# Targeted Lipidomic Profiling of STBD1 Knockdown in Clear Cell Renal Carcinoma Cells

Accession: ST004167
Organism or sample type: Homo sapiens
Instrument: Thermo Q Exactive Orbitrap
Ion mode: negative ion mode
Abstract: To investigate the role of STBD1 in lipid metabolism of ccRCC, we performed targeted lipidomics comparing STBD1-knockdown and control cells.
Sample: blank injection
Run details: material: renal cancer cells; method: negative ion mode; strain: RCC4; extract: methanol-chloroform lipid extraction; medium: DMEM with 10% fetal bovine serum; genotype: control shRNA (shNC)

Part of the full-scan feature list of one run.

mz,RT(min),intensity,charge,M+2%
433.8742,3.94,2.2e4,-,-
326.9037,3.94,2.1e4,-,-
372.9019,3.94,1.9e4,-,-
468.8969,3.94,1.8e4,-,-
514.1334,3.94,1.8e4,-,-
213.0768,3.94,1.6e4,-,-
447.9097,3.94,1.5e4,-,-
372.1380,3.94,1.3e4,-,-
350.8435,3.94,1.2e4,-,-
569.8497,3.94,1.2e4,-,-
495.8466,3.94,1.2e4,-,-
574.8499,3.94,1.1e4,-,-
379.9220,3.94,1.1e4,-,-
535.8240,3.94,1.1e4,-,-
214.7830,3.94,1.0e4,-,-
457.3178,3.94,1.0e4,-,-
460.8572,3.94,1.0e4,-,-
537.1235,3.94,9.8e3,-,-
583.8846,3.94,9.5e3,-,-
384.8625,3.97,2.6e4,-,-
458.8627,3.97,2.6e4,-,-
662.8263,3.97,2.2e4,-,-
526.8768,3.97,1.9e4,-,-
402.8852,3.97,1.6e4,-,-
293.2489,3.97,1.6e4,-,-
446.3315,3.97,1.5e4,-,-
534.8617,3.97,1.4e4,-,-
207.9309,3.97,1.4e4,-,-
1465.9684,3.97,1.2e4,-,-
370.8869,3.97,1.2e4,-,-
746.8028,3.97,1.1e4,-,-
322.8870,3.97,1.1e4,-,-
332.9223,3.97,1.1e4,-,-
592.8380,3.97,1.0e4,-,-
326.2211,3.97,9.6e3,-,-
381.2804,3.99,1.9e4,-,-
212.9106,3.99,1.7e4,-,-
666.8427,3.99,1.7e4,-,-
318.8750,3.99,1.2e4,-,-
588.8239,3.99,9.9e3,-,-
435.8944,3.99,9.9e3,-,-
566.8359,3.99,9.6e3,-,-
410.1771,4.10,8.4e4,1,-
281.2489,4.10,2.4e4,-,-
400.1471,4.10,2.4e4,-,-
455.3191,4.10,1.7e4,-,-
519.1872,4.10,1.2e4,-,-
379.1799,4.10,1.2e4,-,-
416.1434,4.10,1.1e4,-,-
402.1451,4.10,1.1e4,-,-
440.2241,4.13,3.9e4,1,-
457.2988,4.13,1.8e4,-,-
675.4054,4.13,1.3e4,-,-
397.1691,4.13,1.1e4,-,-
514.2244,4.13,1.1e4,-,-
580.8669,4.13,1.1e4,-,-
723.5966,4.16,4.9e4,1,-
697.3610,4.16,2.0e4,1,-
722.5998,4.16,1.4e4,-,-
808.5751,4.16,1.3e4,-,-
791.5840,4.16,1.2e4,-,-
457.2269,4.18,5.9e4,1,-
482.1665,4.18,2.6e4,-,-
431.2990,4.18,2.2e4,-,-
484.1633,4.18,1.8e4,-,-
832.2550,4.18,1.7e4,-,-
520.1404,4.18,1.6e4,-,-
581.3695,4.18,1.3e4,-,-
822.2262,4.18,1.1e4,-,-
430.3031,4.18,1.0e4,-,-
265.1482,4.21,5.0e4,-,-
733.3375,4.21,4.5e4,1,39
743.3665,4.21,3.2e4,1,-
708.8277,4.26,1.2e4,-,-
628.8737,4.34,1.1e4,-,-
438.2666,4.47,9.9e3,-,-
1265.9819,4.48,1.2e4,-,-
370.2789,4.50,6.5e4,1,-
341.2701,4.50,1.2e4,-,-
492.3466,4.58,2.2e4,-,-
222.7912,4.62,1.0e4,-,-
400.9098,4.64,1.0e4,-,-
524.8502,4.70,1.3e4,-,-
346.8722,4.76,1.1e4,-,-
398.1771,4.76,1.0e4,-,-
369.1741,4.79,1.8e4,-,-
537.9014,4.81,9.6e3,-,-
214.7829,4.82,1.1e4,-,-
248.9867,4.91,3.0e4,-,-
553.4592,4.91,2.5e4,-,-
485.3490,4.91,1.3e4,-,-
258.9008,4.91,1.3e4,-,-
213.0150,4.91,1.2e4,-,-
373.2235,4.93,1.4e4,-,-
216.7804,4.93,1.1e4,-,-
314.2423,4.93,1.0e4,-,-
459.3277,4.99,1.8e4,1,-
425.3067,5.01,6.9e4,1,-
605.8888,5.14,1.1e4,-,-
243.9530,5.20,5.2e4,-,-
315.8338,5.23,1.1e4,-,-
289.1296,5.25,1.0e4,-,-
489.2534,5.28,2.0e4,-,-
533.2179,5.28,1.2e4,-,-
765.4717,5.28,1.1e4,-,-
568.1130,5.31,3.7e4,1,63
559.2171,5.31,3.3e4,1,-
628.1244,5.31,1.8e4,-,-
479.2245,5.33,5.8e4,1,39
588.1702,5.33,4.1e4,1,-
340.9406,5.33,2.3e4,1,-
526.1705,5.33,1.3e4,-,-
431.2473,5.36,2.2e4,-,-
650.4405,5.36,1.5e4,-,-
499.3644,5.36,1.0e4,-,-
253.1810,5.39,1.0e4,-,-
459.3274,5.41,2.6e4,-,-
505.3330,5.41,1.8e4,-,-
226.9624,5.41,1.7e4,-,-
583.3778,5.44,3.0e4,-,-
593.4067,5.44,1.6e4,-,-
933.4901,5.49,2.0e4,-,-
658.8115,5.49,1.1e4,-,-
536.3723,5.52,2.0e4,-,-
487.3221,5.52,1.9e4,-,-
503.8818,5.52,9.6e3,-,-
677.4204,5.54,5.2e4,-,-
791.4873,5.54,3.0e4,-,-
330.8992,5.54,2.5e4,-,-
636.8268,5.54,2.4e4,1,-
312.2053,5.54,2.2e4,-,-
335.8911,5.54,2.1e4,-,-
786.8431,5.54,2.0e4,-,-
380.8729,5.54,2.0e4,-,-
275.8795,5.54,1.9e4,-,-
359.2077,5.54,1.6e4,-,-
265.1481,5.57,1.1e5,1,-
325.2174,5.57,9.9e4,1,-
399.1845,5.57,8.9e4,1,-
418.1589,5.57,8.8e4,-,-
650.8681,5.57,8.6e4,-,-
442.8945,5.57,8.5e4,-,-
236.1052,5.57,8.0e4,-,-
463.1467,5.57,7.5e4,-,-
457.1441,5.57,7.3e4,-,-
439.8885,5.57,7.2e4,-,-
206.9722,5.57,7.0e4,-,-
440.8894,5.57,7.0e4,-,-
656.8854,5.57,6.6e4,-,-
239.9028,5.57,6.3e4,-,-
464.8785,5.57,6.3e4,-,-
394.8909,5.57,6.1e4,-,-
443.8656,5.57,5.7e4,-,-
532.8661,5.57,5.3e4,-,-
322.9140,5.57,5.3e4,-,-
368.8896,5.57,5.2e4,-,-
382.1819,5.57,5.2e4,-,-
507.8764,5.57,5.1e4,-,-
398.8866,5.57,5.0e4,-,-
221.1544,5.57,4.8e4,-,-
468.8969,5.57,4.7e4,-,-
304.9144,5.57,4.5e4,-,-
436.8771,5.57,4.5e4,-,-
390.9019,5.57,4.5e4,-,-
365.8877,5.57,4.2e4,-,-
367.2644,5.57,4.2e4,-,-
718.8555,5.57,4.0e4,-,-
598.8543,5.57,3.6e4,-,-
1352.7699,5.57,3.6e4,-,-
294.9533,5.57,3.4e4,-,-
458.8626,5.57,3.3e4,-,-
308.9164,5.57,3.3e4,-,-
239.9492,5.57,3.1e4,-,-
433.8748,5.57,3.0e4,-,-
473.3065,5.57,3.0e4,-,-
430.9273,5.57,3.0e4,-,-
339.2331,5.57,2.9e4,-,-
421.2268,5.57,2.8e4,-,-
460.8572,5.57,2.7e4,-,-
326.9038,5.57,2.7e4,-,-
300.9024,5.57,2.7e4,-,-
351.2518,5.57,2.6e4,-,-
285.9088,5.57,2.6e4,-,-
420.1562,5.57,2.6e4,-,-
714.8434,5.57,2.5e4,-,-
604.8722,5.57,2.5e4,-,-
254.9168,5.57,2.5e4,-,-
402.8852,5.57,2.3e4,-,-
708.8270,5.57,2.2e4,-,-
466.8738,5.57,2.1e4,-,-
526.8765,5.57,2.0e4,-,-
668.8416,5.57,2.0e4,-,-
634.8900,5.57,1.9e4,-,-
569.8495,5.57,1.8e4,-,-
562.3880,5.57,1.8e4,-,-
528.8459,5.57,1.8e4,-,-
401.9258,5.57,1.7e4,-,-
456.8463,5.57,1.7e4,-,-
289.8856,5.57,1.6e4,-,-
534.8615,5.57,1.5e4,-,-
332.9222,5.57,1.4e4,-,-
232.9145,5.57,1.4e4,-,-
244.8974,5.57,1.4e4,-,-
352.9120,5.57,1.3e4,-,-
231.9174,5.57,1.3e4,-,-
260.8737,5.57,1.2e4,-,-
277.1445,5.57,1.2e4,-,-
281.2490,5.57,1.2e4,-,-
311.1872,5.57,1.1e4,-,-
264.0304,5.57,1.1e4,-,-
209.0817,5.57,1.1e4,-,-
404.8818,5.57,1.0e4,-,-
260.9164,5.57,1.0e4,-,-
281.1759,5.57,1.0e4,-,-
371.9011,5.59,7.5e4,1,-
328.9039,5.59,6.9e4,-,-
231.9314,5.59,6.3e4,-,-
576.8643,5.59,5.3e4,-,-
362.9410,5.59,5.0e4,1,-
238.9315,5.59,5.0e4,-,-
572.8524,5.59,5.0e4,-,-
254.9265,5.59,4.7e4,-,-
504.8649,5.59,4.7e4,-,-
462.8791,5.59,4.4e4,-,-
646.8568,5.59,4.3e4,-,-
724.8726,5.59,4.2e4,-,-
600.8540,5.59,4.1e4,-,-
644.8513,5.59,3.9e4,-,-
375.8780,5.59,3.9e4,-,-
536.8841,5.59,3.8e4,-,-
530.8674,5.59,3.7e4,-,-
504.1175,5.59,3.7e4,-,-
640.8398,5.59,3.2e4,-,-
381.2801,5.59,3.0e4,1,-
501.8619,5.59,2.9e4,-,-
226.9659,5.59,2.7e4,-,-
376.9038,5.59,2.6e4,-,-
792.8610,5.59,2.6e4,-,-
338.1975,5.59,2.6e4,-,-
492.8988,5.59,2.4e4,-,-
712.8390,5.59,2.3e4,-,-
390.8740,5.59,2.3e4,-,-
424.9106,5.59,2.3e4,-,-
467.8367,5.59,2.3e4,-,-
579.8403,5.59,2.2e4,-,-
594.8367,5.59,2.2e4,-,-
393.8938,5.59,2.2e4,-,-
575.8639,5.59,2.1e4,-,-
384.8848,5.59,2.1e4,-,-
203.0598,5.59,2.1e4,-,-
322.9047,5.59,2.1e4,-,-
506.8617,5.59,1.9e4,-,-
560.8858,5.59,1.9e4,-,-
272.2315,5.59,1.8e4,-,-
255.8221,5.59,1.7e4,-,-
704.8141,5.59,1.7e4,-,-
356.9211,5.59,1.7e4,-,-
666.8422,5.59,1.6e4,-,-
616.8467,5.59,1.6e4,-,-
282.8557,5.59,1.6e4,-,-
456.8616,5.59,1.5e4,-,-
288.9368,5.59,1.5e4,-,-
247.9828,5.59,1.4e4,-,-
207.9308,5.59,1.4e4,-,-
672.8601,5.59,1.4e4,-,-
241.1080,5.59,1.3e4,-,-
390.8910,5.59,1.3e4,-,-
429.8598,5.59,1.2e4,-,-
782.8313,5.59,1.2e4,-,-
736.8296,5.59,1.2e4,-,-
248.9548,5.59,1.2e4,-,-
307.8518,5.59,1.1e4,-,-
306.9194,5.62,8.8e4,-,-
578.8696,5.62,8.7e4,-,-
510.8820,5.62,7.2e4,-,-
374.9067,5.62,6.7e4,-,-
508.8767,5.62,4.7e4,-,-
458.8898,5.62,4.0e4,-,-
511.8528,5.62,3.5e4,-,-
452.8726,5.62,3.3e4,-,-
386.8622,5.62,3.3e4,-,-
580.8665,5.62,2.9e4,-,-
526.8500,5.62,2.6e4,-,-
427.8588,5.62,2.5e4,-,-
445.1498,5.62,2.5e4,-,-
388.8589,5.62,2.4e4,-,-
662.8256,5.62,2.4e4,-,-
400.9092,5.62,2.4e4,-,-
333.9384,5.62,2.2e4,-,-
566.9024,5.62,2.2e4,-,-
296.8905,5.62,2.0e4,-,-
780.8255,5.62,2.0e4,-,-
537.9010,5.62,1.9e4,-,-
240.9287,5.62,1.9e4,-,-
361.1636,5.62,1.9e4,-,-
495.8464,5.62,1.9e4,-,-
1465.9711,5.62,1.9e4,-,-
522.8374,5.62,1.9e4,-,-
563.8338,5.62,1.9e4,-,-
367.9067,5.62,1.8e4,-,-
370.8868,5.62,1.7e4,-,-
497.8472,5.62,1.7e4,-,-
299.9608,5.62,1.6e4,-,-
399.8495,5.62,1.6e4,-,-
270.2156,5.62,1.5e4,-,-
312.8853,5.62,1.5e4,-,-
362.8749,5.62,1.3e4,-,-
241.9463,5.62,1.3e4,-,-
309.2074,5.62,1.2e4,-,-
724.8025,5.62,1.2e4,-,-
263.8525,5.62,1.1e4,-,-
208.0976,5.62,1.0e4,-,-
321.2801,5.65,2.7e4,-,-
500.8530,5.65,2.1e4,-,-
454.8502,5.65,2.0e4,-,-
469.9134,5.65,1.8e4,-,-
228.1604,5.65,1.8e4,-,-
231.8710,5.65,1.6e4,-,-
574.8495,5.65,1.5e4,-,-
867.5156,5.67,3.3e4,-,-
609.4002,5.67,1.2e4,-,-
212.9106,5.67,1.2e4,-,-
239.1651,5.67,1.0e4,-,-
776.8137,5.73,1.2e4,-,-
913.5843,5.81,3.8e4,1,-
951.5760,5.83,1.0e5,1,47
961.6056,5.83,9.5e4,1,21
978.5950,5.83,2.4e4,-,-
522.3231,5.83,1.7e4,-,-
734.8299,5.83,1.1e4,-,-
505.3330,5.86,9.6e4,1,-
619.3100,5.86,3.4e4,1,-
459.3274,5.86,1.1e4,-,-
570.8378,5.86,1.0e4,-,-
498.8486,5.89,1.0e4,-,-
817.5034,5.92,2.6e4,1,-
432.8655,5.92,1.7e4,-,-
327.2180,5.92,1.4e4,-,-
299.1867,5.97,9.7e3,-,-
1340.7710,5.99,1.5e4,1,-
843.5182,5.99,1.4e4,-,-
502.1384,5.99,9.7e3,-,-
702.8768,5.99,9.7e3,-,-
253.1809,6.04,1.1e4,-,-
634.8233,6.04,1.0e4,-,-
609.5220,6.07,1.1e4,-,-
776.8149,6.09,1.2e4,-,-
265.9508,6.09,1.1e4,-,-
564.3450,6.12,2.4e4,-,-
590.8245,6.12,1.4e4,-,-
459.3275,6.19,3.7e4,-,-
495.3038,6.19,2.4e4,-,-
515.8969,6.19,9.7e3,-,-
820.5715,6.24,3.2e4,1,-
769.5028,6.27,2.0e4,1,-
253.1446,6.27,1.0e4,-,-
1370.7790,6.32,1.9e4,-,-
846.5864,6.32,1.2e4,-,-
818.5558,6.32,1.0e4,-,-
352.9109,6.35,9.6e3,-,-
861.4905,6.37,1.8e4,-,-
855.5043,6.37,1.8e4,-,-
317.8307,6.37,1.1e4,-,-
272.2314,6.40,1.2e4,-,-
271.1554,6.40,1.0e4,-,-
693.4715,6.40,1.0e4,-,-
498.9144,6.43,2.3e4,-,-
712.8392,6.45,1.4e4,-,-
628.8728,6.45,1.0e4,-,-
454.8502,6.45,9.9e3,-,-
881.5188,6.48,6.1e4,1,-
599.8711,6.48,1.1e4,-,-
213.0150,6.50,1.1e4,-,-
283.2281,6.50,1.1e4,-,-
211.0612,6.50,9.7e3,-,-
200.8584,6.53,2.0e4,-,-
887.5058,6.56,7.1e4,1,-
1490.7603,6.56,7.0e4,1,35
719.4874,6.56,6.1e4,1,-
1558.7487,6.56,3.3e4,-,-
1023.4806,6.56,2.5e4,1,-
955.4936,6.58,3.8e4,-,-
1040.6368,6.58,1.6e4,-,-
355.1584,6.58,1.5e4,-,-
758.5339,6.58,1.3e4,-,-
610.8292,6.58,1.1e4,-,-
248.9867,6.61,2.9e4,-,-
1091.4670,6.61,1.6e4,-,-
212.9105,6.61,1.3e4,-,-
756.5186,6.61,1.1e4,-,-
219.8782,6.61,9.6e3,-,-
228.1603,6.64,1.3e4,-,-
1423.6545,6.67,1.7e4,-,-
338.1974,6.67,1.3e4,-,-
1465.9679,6.67,1.2e4,-,-
220.8772,6.67,1.0e4,-,-
421.2268,6.67,9.6e3,-,-
1287.6804,6.69,9.9e4,1,-
1355.6684,6.69,5.1e4,1,-
652.4561,6.69,2.3e4,-,-
